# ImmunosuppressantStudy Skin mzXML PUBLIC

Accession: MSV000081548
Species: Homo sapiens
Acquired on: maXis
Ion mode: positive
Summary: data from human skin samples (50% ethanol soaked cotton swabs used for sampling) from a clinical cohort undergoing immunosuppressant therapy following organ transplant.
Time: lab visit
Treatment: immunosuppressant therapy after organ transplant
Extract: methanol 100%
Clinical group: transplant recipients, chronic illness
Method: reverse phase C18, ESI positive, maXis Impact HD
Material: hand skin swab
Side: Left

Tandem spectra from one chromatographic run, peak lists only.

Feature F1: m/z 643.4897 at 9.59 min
# mass/charge	I(rel)
233.1745	0.15
317.1719	1.00
318.1760	0.20
333.2048	0.13
359.2207	0.24
361.2353	0.21
369.3683	0.13
641.4735	0.14
641.5111	0.14
643.4858	0.43

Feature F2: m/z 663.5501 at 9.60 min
# mass/charge	I(rel)
117.0886	0.13
175.1236	0.13
209.1143	0.10
233.1744	0.12
309.2766	0.16
311.2926	0.14
347.2212	0.13
660.4968	0.11
661.5045	0.32
663.5507	1.00

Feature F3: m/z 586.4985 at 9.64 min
# mass/charge	I(rel)
145.0995	0.09
193.1244	0.07
261.1451	0.13
283.2639	0.16
284.2718	0.11
289.1753	0.12
301.1732	0.06
583.4883	0.97
584.3831	0.10
584.4922	1.00

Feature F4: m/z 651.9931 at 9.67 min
# mass/charge	I(rel)
85.0995	0.02
253.2891	0.02
311.3300	0.02
369.3716	0.03
371.2405	0.02
429.2817	0.04
487.3271	0.03
565.4839	0.02
621.4142	0.03
651.9938	1.00

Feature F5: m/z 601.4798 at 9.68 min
# mass/charge	I(rel)
175.1385	0.10
261.0983	0.12
261.1453	1.00
262.1482	0.23
263.1604	0.38
267.2297	0.10
343.2189	0.11
599.4595	0.12
599.5449	0.17
601.4810	0.47

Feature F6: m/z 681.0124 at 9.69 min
# mass/charge	I(rel)
117.0908	0.06
175.1342	0.03
369.3738	0.05
373.2554	0.03
399.2105	0.03
487.3175	0.03
621.4170	0.05
677.5310	0.03
679.4645	0.05
681.0137	1.00

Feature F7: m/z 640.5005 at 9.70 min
# mass/charge	I(rel)
153.0886	0.13
183.1017	0.24
195.0990	0.17
277.1836	0.10
283.2637	0.15
311.2960	0.21
317.1710	1.00
331.2231	0.12
637.5399	0.28
638.5412	0.26

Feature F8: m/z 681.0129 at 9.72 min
# mass/charge	I(rel)
117.0930	0.04
207.1365	0.03
255.2294	0.03
283.2642	0.03
369.3729	0.03
399.2163	0.03
447.2937	0.03
487.3277	0.04
679.4597	0.05
681.0126	1.00

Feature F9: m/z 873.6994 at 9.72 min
# mass/charge	I(rel)
266.1445	0.02
307.2616	0.04
312.3361	0.02
615.4247	0.02
869.6205	0.02
870.5497	0.02
870.6208	0.03
870.6664	0.03
871.6439	0.04
873.6978	1.00

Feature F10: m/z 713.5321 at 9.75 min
# mass/charge	I(rel)
400.2118	0.05
401.2309	1.00
402.2325	0.28
403.2418	0.09
429.2607	0.06
431.2818	0.09
711.5054	0.09
711.5676	0.06
711.6138	0.05
713.5327	0.54

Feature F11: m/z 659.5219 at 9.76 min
# mass/charge	I(rel)
309.2789	0.41
310.2812	0.11
317.1730	0.17
345.2077	0.11
347.2180	0.12
361.2349	1.00
362.2356	0.21
363.2420	0.09
657.5036	0.29
659.5175	0.61

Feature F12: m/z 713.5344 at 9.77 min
# mass/charge	I(rel)
375.2162	0.07
401.2305	1.00
402.2333	0.21
403.2439	0.12
431.2755	0.11
680.5112	0.07
681.0323	0.08
710.5368	0.07
711.5255	0.10
713.5298	0.48

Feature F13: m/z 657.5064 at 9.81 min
# mass/charge	I(rel)
255.2309	0.07
309.2806	0.18
315.1597	0.10
317.1722	1.00
318.1744	0.19
343.2263	0.09
359.2155	0.10
361.2346	0.34
655.5079	0.09
657.5064	0.37

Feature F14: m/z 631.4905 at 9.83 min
# mass/charge	I(rel)
317.1708	0.18
319.1876	0.75
320.1849	0.17
345.2396	0.22
346.2399	0.16
347.2168	1.00
348.2226	0.34
629.4720	0.15
629.5081	0.25
631.4883	0.43

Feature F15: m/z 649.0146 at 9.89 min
# mass/charge	I(rel)
117.0904	0.29
151.1077	0.26
153.0907	0.23
255.2310	1.00
256.2350	0.31
311.3288	0.28
369.3744	0.35
389.2489	0.30
621.4185	0.23
647.4907	0.29

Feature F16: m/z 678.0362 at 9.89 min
# mass/charge	I(rel)
117.0918	1.00
253.2861	0.50
311.3303	0.41
362.2361	0.42
487.3257	0.62
563.3757	0.66
621.4264	0.47
674.5244	0.52
675.5204	0.90
676.5161	0.57

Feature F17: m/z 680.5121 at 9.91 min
# mass/charge	I(rel)
105.0711	0.05
163.1133	0.05
197.2258	0.05
207.1378	0.05
233.1741	0.04
311.3283	0.05
447.3088	0.04
552.3235	0.05
678.4177	0.06
680.5135	1.00

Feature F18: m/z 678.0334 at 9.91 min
# mass/charge	I(rel)
117.0900	0.42
127.1489	0.41
255.1213	0.37
361.2338	1.00
362.2375	0.53
373.2543	0.52
621.4141	0.67
674.5482	0.47
675.5208	0.52
676.5090	0.37
